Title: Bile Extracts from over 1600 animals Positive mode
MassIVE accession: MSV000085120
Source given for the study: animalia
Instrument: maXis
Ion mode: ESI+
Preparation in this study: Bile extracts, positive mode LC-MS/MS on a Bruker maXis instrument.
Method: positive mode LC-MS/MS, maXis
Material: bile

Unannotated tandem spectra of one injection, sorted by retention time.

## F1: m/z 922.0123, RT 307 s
abundant: 922.0162. less abundant: 473.3195. low abundance: 230.1119	363.2469	473.2621	485.1191	526.1850	540.2233	790.9641.

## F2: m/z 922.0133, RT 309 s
abundant: 922.0059. low abundance: 184.0653	333.9772	473.2990	474.3162	475.3324	544.2408	545.2405	545.2711	547.2817.

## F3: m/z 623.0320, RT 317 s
abundant: 477.9886	540.0046	558.0181	623.0317. less abundant: 331.9513	393.9686	413.9765	455.9881	475.9941	541.0076. low abundance: 204.9768	287.9426	289.9406	290.9273	351.9612	373.9629	395.9623	415.9717.

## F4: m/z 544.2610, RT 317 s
abundant: 544.2662. low abundance: 107.0876	121.1083	147.1188	148.0042	175.1345	189.1700	201.1796	213.1639	244.2212	253.1808	329.1846	330.1601	361.2891	413.3374.

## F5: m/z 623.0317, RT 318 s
abundant: 477.9860	540.0066	623.0323. less abundant: 331.9492	393.9705	413.9733	415.9706	455.9893	475.9913	541.0083	558.0155. low abundance: 287.9455	289.9362	290.9234	329.9563	351.9583	457.9776	478.9768.

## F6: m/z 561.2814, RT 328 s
abundant: 142.9385	561.2841. less abundant: 148.0029	441.3313	528.3151. low abundance: 144.9344	160.9533	442.3366	526.2948.

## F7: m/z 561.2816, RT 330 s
abundant: 142.9377	561.2831. less abundant: 441.3376. low abundance: 144.9377	148.0041	160.9493	365.3240	442.3341	528.3102.

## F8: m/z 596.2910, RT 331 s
abundant: 555.2639	573.2786. less abundant: 556.2634	574.2832. low abundance: 365.3218	537.2508	557.2571	571.2504	573.1122	573.1486	575.2840	576.2784	591.2423	591.2938	592.3112	593.2962	596.2963.

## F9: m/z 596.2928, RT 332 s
abundant: 555.2637	573.2755	574.2794. less abundant: 537.2516	556.2628	575.2629	591.2831. low abundance: 441.3332	457.3035	519.2560	538.2707	539.2404	553.2375	557.2688	561.2621	577.2639	592.2869	593.2977.

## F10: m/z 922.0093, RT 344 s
abundant: 922.0192. low abundance: 158.9563	511.1915	544.2617	576.2640	605.2355	736.0713	789.9915.

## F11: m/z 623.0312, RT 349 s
abundant: 477.9896	540.0054	558.0139	623.0306. less abundant: 331.9544	393.9661	413.9783	415.9682	455.9894	475.9915	541.0046. low abundance: 204.9732	289.9431	333.9494	351.9585	391.9745	395.9638	457.9863.

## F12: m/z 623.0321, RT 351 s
abundant: 477.9904	540.0045	558.0182	623.0294. less abundant: 331.9538	351.9602	393.9708	413.9755	415.9714	455.9895	457.9801	475.9912	541.0049. low abundance: 289.9397	353.9521	373.9634	391.9714	478.9918.

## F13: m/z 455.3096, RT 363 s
abundant: 455.3100. low abundance: 129.0781.

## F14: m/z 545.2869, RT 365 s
abundant: 142.9379. less abundant: 545.2919. low abundance: 144.9328.

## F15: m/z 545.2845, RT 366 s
abundant: 142.9384. less abundant: 545.2804. low abundance: 104.1099	144.9362	160.9564.

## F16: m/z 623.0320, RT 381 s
abundant: 477.9897	540.0035	623.0322. less abundant: 331.9535	351.9566	393.9708	413.9798	415.9699	455.9874	475.9912	558.0166. low abundance: 287.9442	289.9420	290.9250	353.9541	457.9835	478.9925	541.0021.

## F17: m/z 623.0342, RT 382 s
abundant: 475.9918	477.9892	540.0041	558.0129	623.0319. less abundant: 331.9547	393.9680	413.9748	415.9728	455.9872	541.0090. low abundance: 287.9468	289.9472	333.9479	351.9553	373.9631	455.9369	457.9792.

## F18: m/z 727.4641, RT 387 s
abundant: 727.4597. low abundance: 111.1190	135.0075	184.0713	320.8828	346.0782	401.1490.

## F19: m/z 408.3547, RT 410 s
abundant: 184.0720. less abundant: 185.0668	264.2661. low abundance: 97.1067	125.0031	184.0215	186.0628	265.2732	270.9687	318.8869	321.1378.

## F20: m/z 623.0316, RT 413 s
abundant: 477.9845	540.0026	558.0189	623.0318. less abundant: 331.9520	393.9680	413.9733	415.9684	455.9862	475.9908	541.0087. low abundance: 289.9462	291.9322	351.9557	353.9460	373.9608	457.9754	478.9750.

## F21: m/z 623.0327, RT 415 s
abundant: 455.9885	477.9901	540.0050	558.0193	623.0309. less abundant: 331.9521	351.9564	393.9644	413.9784	415.9734	475.9918. low abundance: 289.9417	329.9518	333.9434	353.9453	373.9712	478.9924	541.0067.

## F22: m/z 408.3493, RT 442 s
abundant: 184.0706. less abundant: 185.0781	264.2669. low abundance: 265.2669	339.1821.

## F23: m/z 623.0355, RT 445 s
abundant: 475.9927	477.9912	540.0044	623.0305. less abundant: 331.9557	351.9576	393.9707	413.9778	415.9691	455.9872	541.0104	558.0167. low abundance: 269.9427	289.9410	290.9283	349.9607	373.9628	457.9768.

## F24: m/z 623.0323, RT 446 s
abundant: 477.9885	540.0050	558.0162	623.0330. less abundant: 393.9695	415.9720	455.9871	475.9938	541.0085. low abundance: 269.9373	287.9500	289.9449	331.9506	351.9609	353.9615	413.9773	457.9766	478.9857.

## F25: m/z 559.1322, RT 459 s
abundant: 559.1263. low abundance: 128.9606	184.0789	208.0348	218.9261	283.2485	301.0455.

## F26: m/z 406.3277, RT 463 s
abundant: 184.0709. less abundant: 125.0013	264.2665. low abundance: 95.0886	185.0779	265.2715	361.3365.

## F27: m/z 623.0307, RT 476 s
abundant: 393.9681	475.9885	477.9838	540.0063	558.0145	623.0330. less abundant: 331.9520	413.9704	415.9665	455.9836	541.0080. low abundance: 125.9892	289.9450	291.9225	351.9618	353.9603	478.9789	559.0123.

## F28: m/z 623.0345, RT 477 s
abundant: 477.9859	540.0045	558.0170	623.0313. less abundant: 331.9535	351.9566	393.9727	413.9749	415.9712	455.9879	475.9984	478.9897	539.9131	541.0109. low abundance: 289.9422	309.9553	352.9468	457.9777.

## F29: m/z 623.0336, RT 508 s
abundant: 331.9533	393.9659	477.9821	540.0069	558.0175	623.0336. less abundant: 226.9470	351.9633	413.9760	415.9638	455.9797	475.9995	540.9964	541.0269. low abundance: 216.9199	289.9341	373.9659	478.9927.

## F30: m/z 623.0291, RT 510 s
abundant: 540.0056	558.0155	623.0342. less abundant: 269.9381	331.9565	351.9470	393.9698	413.9769	415.9766	455.9848	457.9779	475.9969	477.9815	541.0070. low abundance: 216.9269	226.9530	289.9385	329.9624.

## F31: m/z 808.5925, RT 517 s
abundant: 146.9810	184.0718. less abundant: 200.9523. low abundance: 158.9658	216.9280	226.9508	336.9300	404.9014	605.5466	625.4789	625.5156	626.5993	627.5425	628.5167	751.4830	751.5399	752.5023	808.5941.

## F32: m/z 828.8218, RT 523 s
abundant: 184.0719. less abundant: 216.9215	226.9522. low abundance: 200.9546	218.9200	226.9029	352.8898	352.9220	354.8974	420.8794	488.8740.

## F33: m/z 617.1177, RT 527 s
abundant: 617.1148. less abundant: 158.9633	218.9156	226.9492. low abundance: 148.9364	184.8860	200.9156	200.9549	216.9232	225.0632	297.8188	301.0592	344.9830	415.8681	545.8659	559.9196.

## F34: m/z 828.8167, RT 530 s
abundant: 184.0723	226.9510. less abundant: 216.9219. low abundance: 146.9788	158.9630	226.9246	256.9611	294.9236	300.9043	336.9329	352.8638	352.8990	354.8845	411.0563	420.8577	421.8902	556.8126	826.5949.

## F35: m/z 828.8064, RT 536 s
abundant: 184.0717	226.9524. less abundant: 158.9643	216.9204. low abundance: 185.0714	186.0701	200.9447	218.9075	226.9125	227.9602	294.9359	352.8925	353.8028	354.8949	362.9240	420.8747	430.9203	488.8706.

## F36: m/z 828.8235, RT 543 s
abundant: 184.0724	216.9213	226.9512. less abundant: 134.9925	158.9622	200.9534	352.8862	420.8827	430.9153. low abundance: 185.0805	218.9222	243.0079	286.9681	294.9000	336.9337	378.9162	422.9306	641.6104.

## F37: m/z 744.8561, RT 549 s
abundant: 200.9520	226.9483. less abundant: 216.9238	336.9209. low abundance: 135.0080	158.9504	184.0574	184.0752	206.8905	218.9022	218.9226	244.9819	270.9778	404.9006	476.9231	606.5447	617.0101.

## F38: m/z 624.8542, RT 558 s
abundant: 622.0279. less abundant: 216.9208	226.9499	540.0088	623.0302. low abundance: 158.9635	159.9703	200.9550	218.9189	354.9296	393.9724	415.9656	455.9827	477.9986	539.9709	557.9995	621.8710	622.9741.

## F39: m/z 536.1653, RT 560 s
abundant: 167.0567	299.0619. less abundant: 149.0449	239.0962	281.0497	300.0618	301.0605	344.9786	415.0383. low abundance: 167.0276	168.0579	223.0677	225.0422	282.0486	346.9563	346.9766	359.0262	416.0396.

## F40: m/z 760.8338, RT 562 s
abundant: 184.0745	216.9214	218.9177	226.9530. less abundant: 158.9648	184.0462	200.9498	294.9481	352.8662	352.9075	420.8883. low abundance: 134.9991	226.8956	354.8992	362.9225	420.8548	430.9029	560.4918.

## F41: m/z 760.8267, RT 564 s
abundant: 216.9220	226.9510. less abundant: 158.9610	184.0760	200.9542	218.9167	352.8959. low abundance: 226.8932	284.9050	310.9335	336.9302	352.8658	362.9179	420.8630	430.8438	560.4828	569.3623	656.8876.

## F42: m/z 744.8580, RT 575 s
abundant: 200.9523. less abundant: 135.0023	184.0709	216.9226	226.9448	270.9714	336.9281	404.9082. low abundance: 134.0177	158.9648	218.9106	226.8870	266.9717.

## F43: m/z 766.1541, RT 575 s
abundant: 226.9513	766.1603. less abundant: 158.9630	200.9536	218.9159	362.9188. low abundance: 134.9846	135.0086	184.0747	200.9194	218.8793	227.9540	299.0387	301.0473	301.1375	354.8997	374.8150	422.8940.

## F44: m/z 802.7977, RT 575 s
abundant: 226.9528. less abundant: 158.9650	184.0749	200.9531	216.9121	270.9704	326.8955	336.9226	362.9306. low abundance: 218.9178	232.8888	258.9274	334.7244	352.8610	363.9251	394.8741	430.8716	799.4727.

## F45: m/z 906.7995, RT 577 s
abundant: 226.9487	362.9274. less abundant: 158.9621	294.9398	430.9108	498.9007. low abundance: 200.9379	200.9622	216.9095	216.9248	270.9637	336.9194	339.1154	496.8924	532.8624	601.5012	623.4765	837.6740.

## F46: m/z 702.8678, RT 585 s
abundant: 226.9510. less abundant: 158.9614	362.9327. low abundance: 200.9491	216.9220	227.9570	294.9142	294.9377	430.8888.

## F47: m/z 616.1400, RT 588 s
abundant: 616.1374. less abundant: 216.9251	240.0971	241.0929	287.0084	301.0528	357.0673	358.0650. low abundance: 158.9596	167.0583	168.0554	239.0975	285.0043	286.0121	299.0594	306.0123	356.0661	359.0674.

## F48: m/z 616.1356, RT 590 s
abundant: 226.9537	616.1414. less abundant: 135.0059	158.9612	168.0542	169.0424	216.9250	239.0932	285.0100	286.0093	299.0678	301.0529	302.0656	303.0142	357.0660	358.0472	359.0583	419.9907.

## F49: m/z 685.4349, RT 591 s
abundant: 685.4356. low abundance: 685.1628.

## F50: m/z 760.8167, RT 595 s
abundant: 216.9251	226.9491. less abundant: 101.0738	158.9581	184.0659	218.9211	352.8954	362.9229. low abundance: 182.9294	227.9404	281.0097	284.8967	294.9371	352.8628	354.8985	384.8680	420.8911	422.8781.

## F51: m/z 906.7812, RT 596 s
abundant: 226.9490	362.9225. less abundant: 158.9666	294.9417	430.9142	906.7696. low abundance: 200.9393	216.9263	226.8863	227.9518	362.8701	430.8559	431.9128	498.8946	566.8794	601.5204	602.5052	623.4893.

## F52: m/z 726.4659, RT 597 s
abundant: 685.4355	686.4410. less abundant: 687.4465. low abundance: 216.9257	226.9464.

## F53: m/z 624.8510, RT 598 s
abundant: 226.9511	622.0358. less abundant: 158.9653	216.9231	558.0082	623.0430. low abundance: 200.9503	218.9184	227.9519	311.3010	415.9744	455.9787	475.9991	477.9792	540.0040	541.0120	621.8753.

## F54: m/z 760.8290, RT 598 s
abundant: 216.9227	226.9520. less abundant: 158.9646	200.9505	218.9185	352.8971	362.9286. low abundance: 101.0740	158.9503	184.0728	216.8839	284.9179	294.9394	354.8654	354.8903	392.8785	420.8955	422.8387.

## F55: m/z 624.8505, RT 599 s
abundant: 216.9247	226.9539	622.0278. less abundant: 158.9621	218.9239	540.0143	621.9410	623.0244. low abundance: 200.9600	294.9358	331.9283	340.3563	352.8918	393.9773	455.9910	477.9804	477.9973	558.0318.

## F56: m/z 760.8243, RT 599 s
abundant: 158.9626	216.9238	226.9499. less abundant: 200.9454	218.9210	284.9199	294.9344	352.8956	420.8881. low abundance: 184.0544	184.0780	270.9755	354.8777	354.9068	362.9120	421.9028	430.9263	502.9076.

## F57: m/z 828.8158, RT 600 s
abundant: 216.9212	226.9521. less abundant: 158.9611	218.9261	352.8977	362.9216	420.8852. low abundance: 184.0755	200.9521	228.9539	264.2726	294.9437	354.8739	422.8907	430.9246	456.8657	486.9149	488.8739.

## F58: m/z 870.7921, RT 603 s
abundant: 226.9507. less abundant: 200.9519	362.9221	430.8616	430.9319. low abundance: 158.9451	158.9745	227.9514	270.9494	294.9331	326.9057	336.9043	362.8818	385.8480	462.8978	464.9155	498.8818	528.8605.

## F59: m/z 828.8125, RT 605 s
abundant: 216.9215	226.9521. less abundant: 158.9610	294.9390	352.9005	362.9278	420.8860	422.8823. low abundance: 200.9493	218.9070	264.2557	284.8930	286.9476	354.9037	420.8522	430.9189	546.8463	627.0009.

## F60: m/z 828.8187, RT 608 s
abundant: 216.9222	226.9528. less abundant: 200.9533	218.9162	284.9113	352.8970	362.9199	420.8879. low abundance: 135.0091	158.9604	184.0725	216.8855	352.8535	354.8785	355.8869	422.8685	430.9056	598.8526.

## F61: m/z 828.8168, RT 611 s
abundant: 216.9230	226.9494. less abundant: 158.9610	294.9341	336.9280	352.8972	354.8908	362.9121	420.8768	422.8837. low abundance: 135.0022	216.8734	218.9219	227.9554	270.9705	284.9078	286.8997	489.8857.

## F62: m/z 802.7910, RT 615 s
abundant: 226.9495. less abundant: 158.9626	200.9523	216.9245	362.9221	430.9035	668.5404. low abundance: 134.9950	146.9842	184.0739	258.9086	264.2575	270.9580	270.9820	294.9172	326.8817	336.9250	392.8990.

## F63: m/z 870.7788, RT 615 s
abundant: 226.9488. less abundant: 158.9641	430.9077	498.9113. low abundance: 180.9570	200.9483	207.0480	294.9367	336.8847	336.9157	352.8924	362.9378	460.9858	462.8714	462.9926	566.8721	598.8444	634.8809.

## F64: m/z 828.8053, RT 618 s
abundant: 216.9196	226.9534. less abundant: 158.9666	218.9182	352.8887	354.8803	362.9201	420.8712	422.8668. low abundance: 241.0599	294.9409	352.7820	420.8046	430.9018	488.8551	490.8656	498.8917	556.8577.

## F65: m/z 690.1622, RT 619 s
abundant: 216.9248	226.9515	690.1627. less abundant: 158.9665	361.0273. low abundance: 168.0564	200.9536	225.0426	239.0853	240.0931	336.9342	352.9018	355.0470	356.0633	359.0177	360.0134	363.0247	432.0644.

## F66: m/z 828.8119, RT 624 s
abundant: 226.9502. less abundant: 158.9576	216.9189	352.8971	362.9233	420.8896. low abundance: 184.0718	200.9466	226.9090	227.9478	286.9771	294.9409	336.9179	362.8970	422.8842	430.9127	488.8718	556.8436.

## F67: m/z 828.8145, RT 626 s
abundant: 158.9642	216.9224	226.9510. less abundant: 200.9522	352.8622	352.9024	354.8925	362.9251	420.8890	430.9023. low abundance: 218.9208	227.9579	270.9799	294.9071	294.9410	422.8886	423.8430	488.8693.

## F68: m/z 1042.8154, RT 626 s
abundant: 226.9507	362.9231	430.9112	498.9130. less abundant: 158.9655	200.9540	270.9634	294.9381	352.8858	430.8501	498.8820	566.8882	702.8672	770.8598. low abundance: 420.8840	431.9209	634.8600	906.7886.

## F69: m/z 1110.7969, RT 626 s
abundant: 226.9517	362.9247	430.9112. less abundant: 158.9645	498.8725	498.8987	566.8126	566.8909	634.8679. low abundance: 158.9342	294.9378	465.2195	499.8972	540.8834	635.8805	837.6901	838.8369	905.7554.

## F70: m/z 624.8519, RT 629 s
abundant: 216.9216	226.9518	622.0272. less abundant: 158.9637	218.9265	539.9994	623.0073	623.0375. low abundance: 200.9526	227.9559	286.0366	290.9221	457.9403	475.9896	477.9805	557.9894	558.0239	621.8569.

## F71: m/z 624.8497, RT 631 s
abundant: 216.9230	226.9530	622.0258. less abundant: 158.9622	539.9921	621.9341	623.0379. low abundance: 200.9593	218.9123	227.9571	289.9402	393.9709	413.9783	415.9757	455.9787	557.9927	558.0258	621.8845.

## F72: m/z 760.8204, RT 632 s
abundant: 216.9218	226.9492. less abundant: 158.9654	226.9143	352.8917	362.9160. low abundance: 184.0737	200.9419	200.9594	218.9160	227.9618	270.9669	294.9321	336.9363	354.8867	420.8803	422.8672	422.8916.

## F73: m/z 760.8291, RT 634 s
abundant: 216.9219	226.9541. less abundant: 158.9651	184.0710	200.9496	218.9136	352.8968	362.9278	420.8873. low abundance: 218.9842	226.8855	227.9176	227.9536	284.9082	286.9128	352.8543	354.8904	430.9274.

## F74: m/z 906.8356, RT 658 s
abundant: 226.9508	362.9244	430.9111. less abundant: 158.9601	294.9408	498.8914. low abundance: 135.0013	177.1673	200.9484	227.9518	294.8907	295.9360	431.9064	566.8832	623.5015	634.8729.
